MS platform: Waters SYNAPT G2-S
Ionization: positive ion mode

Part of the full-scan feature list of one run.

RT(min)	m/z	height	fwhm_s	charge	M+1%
8.76	194.115	2.3e2	1	-	-
8.77	115.957	3.3e2	1	-	-
8.78	411.011	2.5e2	1	-	-
8.81	104.008	2.9e2	3	-	-
8.81	214.915	2.8e2	6	-	-
8.81	133.926	2.7e2	3	-	-
8.81	411.515	2.4e2	3	-	-
8.81	141.982	2.3e2	3	-	-
8.82	410.008	3.0e2	2	-	-
8.82	126.970	2.5e2	5	-	-
8.83	603.311	2.7e2	1	-	-
8.83	217.105	2.1e2	1	-	-
8.84	411.013	3.8e2	1	-	-
8.84	467.190	2.6e2	1	-	-
8.84	97.968	4.1e2	2	-	-
8.85	125.985	4.2e2	3	-	-
8.87	171.148	3.7e2	2	-	-
8.88	411.014	3.7e2	2	-	-
8.88	182.960	2.3e2	1	-	-
8.88	100.956	2.4e2	4	-	-
8.89	115.957	3.1e2	5	-	-
8.92	88.020	4.6e2	2	-	-
8.92	141.958	4.1e2	1	-	-
8.92	821.013	2.2e2	1	-	-
8.92	261.011	3.5e2	2	-	-
8.92	240.030	2.4e2	2	-	-
8.92	88.021	4.4e2	3	-	-
8.93	135.926	2.5e2	1	-	-
8.93	230.888	2.6e2	1	-	-
8.95	133.927	3.5e2	6	-	-
8.96	603.313	3.2e2	3	-	-
8.96	103.955	2.2e2	2	-	-
8.96	74.931	2.4e2	2	-	-
8.97	341.089	2.2e2	5	-	-
8.97	398.211	2.3e2	3	-	-
8.97	136.060	2.2e2	2	-	-
8.99	115.957	3.1e2	4	-	-
8.99	125.985	4.1e2	3	-	-
9.00	141.982	2.4e2	6	-	-
9.00	411.019	2.8e2	3	-	-
9.05	171.147	3.3e2	9	-	-
9.05	133.927	3.4e2	2	-	-
9.06	104.008	3.0e2	1	-	-
9.06	115.957	3.3e2	2	-	-
9.08	214.915	2.7e2	6	-	-
9.08	126.970	2.6e2	1	-	-
9.09	411.015	4.2e2	2	-	-
9.10	279.088	3.4e2	5	-	-
9.10	72.938	3.0e2	1	-	-
9.10	235.168	2.7e2	2	-	-
9.10	411.019	3.4e2	2	-	-
9.10	194.116	2.4e2	2	-	-
9.12	171.147	2.7e2	3	-	-
9.13	139.987	3.9e2	1	-	-
9.15	182.959	2.2e2	2	-	-
9.18	171.148	3.3e2	2	-	-
9.19	168.994	2.2e2	3	-	-
9.19	197.947	2.4e2	1	-	-
9.19	169.988	3.3e2	3	-	-
9.19	268.041	2.3e2	2	-	-
9.20	125.983	2.3e2	2	-	-
9.21	411.013	3.7e2	1	-	-
9.21	131.930	2.8e2	1	-	-
9.21	271.994	2.8e2	1	-	-
9.21	126.970	2.4e2	1	-	-
9.25	197.948	4.1e2	4	-	-
9.25	104.008	3.0e2	3	-	-
9.25	133.929	2.4e2	3	-	-
9.26	125.985	4.2e2	3	-	-
9.26	133.926	2.6e2	3	-	-
9.27	141.957	4.0e2	1	-	-
9.28	603.314	3.4e2	1	-	-
9.29	131.929	4.7e2	1	-	-
9.29	137.987	4.1e2	2	-	-
9.29	341.092	2.2e2	2	-	-
9.30	126.971	2.3e2	1	-	-
9.30	133.928	4.0e2	2	-	-
9.30	118.087	2.8e2	1	-	-
9.31	139.987	4.4e2	1	-	-
9.32	603.315	3.4e2	1	-	-
9.35	98.961	3.8e2	2	-	-
9.36	131.950	2.3e2	1	-	-
9.36	172.976	2.2e2	1	-	-
9.37	139.988	2.2e2	1	-	-
9.38	437.469	2.5e2	1	-	-
9.40	115.957	3.1e2	2	-	-
9.41	411.013	3.0e2	1	-	-
9.41	230.886	2.2e2	1	-	-
9.41	137.987	3.9e2	1	-	-
9.41	126.971	2.4e2	4	-	-
9.42	137.963	2.2e2	1	-	-
9.42	141.957	4.7e2	4	-	-
9.43	235.168	2.3e2	2	-	-
9.43	137.986	3.4e2	4	-	-
9.44	284.290	2.2e2	4	-	-
9.48	136.061	3.4e2	3	-	-
9.48	98.961	4.1e2	7	-	-
9.48	214.917	2.6e2	4	-	-
9.48	141.983	2.3e2	1	-	-
9.49	230.886	2.1e2	1	-	-
9.49	235.165	2.1e2	1	-	-
9.50	98.961	3.5e2	1	-	-
9.51	133.927	2.9e2	5	-	-
9.51	139.987	4.2e2	2	-	-
9.52	137.986	4.4e2	2	-	-
9.53	103.955	2.2e2	3	-	-
9.53	104.007	3.0e2	2	-	-
9.54	98.961	3.7e2	4	-	-
9.54	411.018	4.1e2	1	-	-
9.55	125.987	3.2e2	2	-	-
9.56	214.915	2.4e2	6	-	-
9.56	621.323	2.3e2	1	-	-
9.57	131.928	4.2e2	1	-	-
9.57	131.929	3.8e2	4	-	-
9.58	411.013	2.7e2	2	-	-
9.58	115.957	3.5e2	2	-	-
9.58	240.229	3.1e2	1	-	-
9.59	141.982	2.5e2	1	-	-
9.60	230.886	2.3e2	2	-	-
9.61	603.311	4.1e2	1	1	42
9.61	133.928	3.3e2	2	-	-
9.62	301.284	3.8e2	1	-	-
9.62	135.926	2.2e2	1	-	-
9.63	100.956	2.5e2	2	-	-
9.64	141.958	3.8e2	1	-	-
9.64	126.971	2.3e2	2	-	-
9.69	115.956	3.9e2	5	-	-
9.69	603.308	3.3e2	3	-	-
9.69	171.150	2.2e2	3	-	-
9.69	98.961	4.5e2	8	-	-
9.69	136.061	2.1e2	4	-	-
9.70	125.986	3.6e2	4	-	-
9.71	131.930	4.3e2	4	-	-
9.71	284.292	2.3e2	2	-	-
9.71	279.086	2.2e2	1	-	-
9.73	437.469	2.3e2	2	-	-
9.73	139.987	3.5e2	3	-	-
9.74	115.957	3.8e2	1	-	-
9.74	172.168	3.9e2	3	-	-
9.75	402.226	3.1e2	1	-	-
9.75	171.148	2.7e2	2	-	-
9.75	603.307	2.6e2	1	-	-
9.76	241.234	2.3e2	1	-	-
9.77	603.315	3.3e2	1	-	-
9.78	411.013	4.2e2	2	-	-
9.79	125.985	4.2e2	3	-	-
9.79	133.929	3.3e2	1	-	-
9.79	131.929	4.1e2	3	-	-
9.80	400.226	4.5e2	2	-	-
9.80	104.008	3.0e2	2	-	-
9.81	139.987	3.8e2	5	-	-
9.82	136.060	2.6e2	1	-	-
9.82	343.290	4.6e2	2	-	-
9.82	437.469	2.2e2	2	-	-
9.82	126.970	2.8e2	5	-	-
9.82	214.916	2.4e2	1	-	-
9.83	137.986	4.5e2	4	-	-
9.83	284.291	3.3e2	1	-	-
9.83	603.321	2.2e2	1	-	-
9.83	235.165	2.7e2	2	-	-
9.83	214.914	2.2e2	2	-	-
9.84	241.232	2.2e2	8	-	-
9.86	141.957	3.9e2	5	-	-
9.86	411.015	3.8e2	2	2	44
9.86	341.090	2.4e2	1	-	-
9.88	133.928	2.9e2	4	-	-
9.92	126.972	3.1e2	3	-	-
9.95	139.986	3.7e2	1	-	-
9.95	97.968	4.4e2	3	-	-
9.95	575.921	3.3e2	1	-	-
9.95	270.998	2.6e2	1	-	-
9.96	276.986	4.2e2	2	-	-
9.96	343.287	2.3e2	1	-	-
9.96	100.956	2.6e2	3	-	-
9.96	344.899	2.1e2	1	-	-
9.97	603.322	2.7e2	2	-	-
9.97	284.290	3.8e2	1	-	-
9.98	343.292	3.0e2	5	-	-
9.98	411.014	4.2e2	2	-	-
9.99	133.929	3.0e2	2	-	-
9.99	603.321	3.6e2	1	-	-
10.00	603.312	4.3e2	3	-	-
10.00	125.986	3.4e2	1	-	-
10.00	131.930	2.7e2	2	-	-
10.02	141.956	2.2e2	3	-	-
10.04	133.928	3.7e2	1	-	-
10.05	214.915	2.2e2	2	-	-
10.05	318.926	2.9e2	2	-	-
10.05	401.230	2.1e2	3	-	-
10.06	343.291	3.2e2	1	-	-
10.07	411.014	3.3e2	2	2	45
10.08	316.928	3.7e2	1	-	-
10.08	136.060	2.2e2	4	-	-
10.09	133.927	2.7e2	4	-	-
10.10	573.927	3.2e2	1	-	-
10.10	115.956	4.0e2	1	-	-
10.11	194.117	3.1e2	2	-	-
10.11	240.234	2.4e2	3	-	-
10.14	271.000	3.1e2	6	-	-
10.14	214.914	2.8e2	3	-	-
10.14	141.958	2.9e2	7	-	-
10.15	171.148	4.5e2	2	-	-
10.15	97.968	4.2e2	11	-	-
10.16	199.179	2.6e2	1	-	-
10.16	135.925	2.4e2	5	-	-
10.17	411.018	2.9e2	1	-	-
10.17	133.926	2.8e2	2	-	-
10.17	437.470	2.2e2	2	-	-
10.18	131.929	4.4e2	4	-	-
10.18	603.318	3.9e2	2	-	-
10.19	141.958	3.8e2	3	-	-
10.19	103.955	2.2e2	1	-	-
10.19	821.023	2.2e2	1	-	-
10.21	115.956	3.5e2	2	-	-
10.22	437.469	2.1e2	3	-	-
10.22	603.308	3.7e2	1	1	45
10.22	280.093	2.1e2	2	-	-
10.23	194.116	2.5e2	1	1	17
10.26	126.970	3.0e2	1	-	-
10.26	104.008	2.6e2	1	-	-
10.27	604.315	2.8e2	2	-	-
10.27	131.929	3.5e2	5	-	-
10.29	513.233	4.1e2	1	-	-
10.29	125.985	3.8e2	6	-	-
10.30	410.020	2.9e2	1	-	-
10.31	131.930	2.6e2	1	-	-
10.31	240.231	2.2e2	5	-	-
10.31	411.016	3.6e2	4	-	-
10.33	139.987	4.5e2	7	-	-
10.33	621.325	2.9e2	4	-	-
10.33	141.982	2.6e2	2	-	-
10.35	98.961	4.0e2	3	-	-
10.35	141.958	3.2e2	2	-	-
10.36	126.970	2.5e2	2	-	-
10.36	115.957	3.2e2	4	-	-
10.38	133.928	3.2e2	1	-	-
10.39	245.264	2.8e2	4	-	-
10.40	171.147	4.2e2	2	-	-
10.40	603.313	4.5e2	4	-	-
10.42	104.008	4.3e2	1	-	-
10.42	217.102	2.1e2	2	-	-
10.44	97.990	2.4e2	2	-	-
10.44	240.227	2.4e2	1	-	-
10.46	98.961	3.2e2	2	-	-
10.46	141.957	3.5e2	3	-	-
10.47	167.992	2.4e2	2	-	-
10.48	115.956	2.7e2	1	-	-
10.48	133.928	3.0e2	1	-	-
10.48	98.960	4.6e2	3	-	-
10.49	603.312	4.6e2	6	-	-
10.49	411.016	3.9e2	5	-	-
10.50	126.970	2.6e2	1	-	-
10.50	194.115	2.2e2	1	-	-
10.50	137.986	4.4e2	15	-	-
10.52	131.929	4.4e2	5	-	-
10.52	136.061	2.6e2	1	-	-
10.58	104.008	3.3e2	5	-	-
10.58	573.919	3.1e2	3	-	-
10.58	280.224	2.9e2	5	-	-
10.58	316.925	4.4e2	5	-	-
10.58	574.917	3.1e2	2	-	-
10.58	235.166	2.9e2	5	-	-
10.58	98.960	4.6e2	3	-	-
10.59	318.924	2.4e2	5	-	-
10.59	118.064	2.1e2	2	-	-
10.60	179.063	2.2e2	2	-	-
10.61	115.957	2.3e2	2	-	-
10.61	88.021	2.6e2	3	-	-
10.62	411.015	3.7e2	2	-	-
10.62	97.968	3.6e2	6	-	-
10.63	284.289	3.0e2	2	-	-
10.63	133.063	2.2e2	2	-	-
10.63	573.925	2.9e2	3	-	-
10.64	272.255	2.8e2	3	-	-
10.65	115.957	3.4e2	2	-	-
10.65	171.149	3.2e2	2	-	-
10.66	235.166	2.6e2	2	-	-
10.68	126.970	3.4e2	1	-	-
10.68	171.148	4.4e2	2	-	-
10.69	97.968	4.7e2	2	-	-
10.69	133.927	3.1e2	4	-	-
10.69	621.322	2.2e2	3	-	-
10.70	115.956	3.4e2	1	-	-
10.70	137.986	4.2e2	6	-	-
10.70	235.168	2.3e2	2	-	-
10.71	141.958	3.7e2	1	-	-
10.73	411.015	3.4e2	2	2	42
10.74	214.916	2.9e2	1	-	-
10.74	142.966	2.1e2	1	-	-
10.75	228.267	2.5e2	3	-	-
10.76	137.986	4.4e2	4	-	-
10.80	231.250	3.3e2	5	-	-
10.80	139.986	4.5e2	12	-	-
10.80	133.929	4.2e2	3	-	-
10.80	126.970	3.0e2	4	-	-
10.81	260.016	2.1e2	5	-	-
10.82	260.018	3.1e2	2	-	-
10.82	297.919	2.3e2	2	-	-
10.82	72.937	2.2e2	1	-	-
10.83	125.985	3.4e2	2	-	-
10.84	411.018	3.0e2	4	-	-
10.84	103.956	2.4e2	2	-	-
10.84	141.982	2.4e2	4	-	-
10.84	194.115	2.3e2	1	-	-
10.85	246.096	4.5e2	3	-	-
10.86	285.295	3.0e2	1	-	-
10.86	141.957	4.3e2	1	-	-
10.87	297.921	3.0e2	1	-	-
10.88	376.255	4.1e2	4	-	-
10.88	142.966	3.7e2	1	-	-
10.89	288.284	2.3e2	2	-	-
10.89	182.961	2.5e2	1	-	-
10.89	104.008	2.3e2	2	-	-
10.91	231.248	2.4e2	1	-	-
10.91	344.277	3.2e2	4	-	-
10.91	350.251	3.0e2	1	-	-
10.92	131.927	2.6e2	2	-	-
10.92	103.955	2.1e2	3	-	-
10.94	125.985	4.4e2	3	-	-
10.94	133.928	3.6e2	1	-	-
10.96	245.263	3.2e2	3	-	-
10.97	131.929	4.0e2	7	-	-
10.97	621.326	2.3e2	2	-	-
10.98	135.925	2.1e2	5	-	-
11.02	285.295	3.2e2	3	-	-
11.02	214.916	2.7e2	3	-	-
11.02	411.014	4.1e2	3	2	26
11.02	437.471	3.9e2	3	-	-
11.02	100.956	2.8e2	4	-	-
11.02	97.965	2.2e2	3	-	-
11.03	299.916	2.1e2	1	-	-
11.04	104.008	2.9e2	3	-	-
11.04	141.983	2.9e2	2	-	-
11.05	279.090	4.0e2	4	-	-
11.05	133.927	3.1e2	1	-	-
11.06	230.247	3.8e2	3	-	-
11.08	214.916	2.8e2	1	-	-
11.08	133.929	2.2e2	1	-	-
11.10	141.956	2.6e2	1	-	-
11.10	126.971	2.6e2	5	-	-
11.10	235.166	2.1e2	2	-	-
11.11	621.324	2.8e2	2	-	-
11.11	97.968	4.1e2	3	-	-
11.12	297.919	4.0e2	4	-	-
11.13	284.286	4.4e2	1	-	-
11.13	402.246	3.7e2	2	1	37
11.14	214.916	3.6e2	1	-	-
11.15	142.965	2.1e2	2	-	-
11.15	230.244	2.7e2	2	-	-
11.16	621.327	3.0e2	1	-	-
11.17	285.295	3.0e2	2	-	-
11.17	279.090	4.3e2	6	-	-
11.18	279.088	4.0e2	2	-	-
11.18	171.148	3.4e2	1	-	-
11.18	141.957	2.6e2	1	-	-
11.19	604.316	2.8e2	4	-	-
11.19	100.956	2.4e2	5	-	-
11.20	131.929	4.1e2	1	-	-
11.21	194.117	2.4e2	3	-	-
11.21	437.471	3.4e2	3	-	-
11.24	411.015	3.5e2	4	-	-
11.24	133.927	3.3e2	5	-	-
11.25	513.238	2.9e2	1	-	-
11.25	141.957	2.8e2	3	-	-
11.25	136.060	2.7e2	1	-	-
11.26	389.979	2.6e2	2	-	-
11.26	603.320	3.6e2	1	-	-
11.27	230.246	2.6e2	2	-	-
11.28	595.308	2.4e2	1	-	-
11.28	302.265	2.7e2	3	-	-
11.29	341.092	2.7e2	2	-	-
11.30	411.017	3.6e2	2	-	-
11.31	437.472	2.5e2	2	-	-
11.31	171.147	3.1e2	5	-	-
11.32	141.957	3.6e2	1	-	-
11.33	117.953	2.4e2	1	-	-
11.33	115.956	2.8e2	1	-	-
11.35	513.231	3.0e2	2	-	-
11.35	147.029	2.5e2	1	-	-
11.36	230.245	3.0e2	1	-	-
11.37	144.980	2.2e2	1	-	-
11.38	285.295	2.2e2	1	-	-
11.38	97.968	3.9e2	2	-	-
11.39	136.060	2.3e2	1	-	-
11.39	104.008	2.7e2	2	-	-
11.39	604.317	2.7e2	3	-	-
11.40	115.957	3.9e2	3	-	-
11.41	437.469	3.7e2	1	-	-
11.43	171.147	3.2e2	3	-	-
11.43	297.920	3.3e2	3	-	-
11.47	411.017	4.1e2	3	-	-
11.47	99.512	3.0e2	3	-	-
11.47	194.116	3.0e2	3	-	-
11.47	285.295	2.8e2	1	-	-
11.47	182.960	2.4e2	4	-	-
11.47	350.249	2.1e2	7	-	-
11.48	621.325	3.2e2	1	-	-
11.49	513.231	3.0e2	1	-	-
11.50	115.959	3.3e2	1	-	-
11.51	341.092	2.2e2	1	-	-
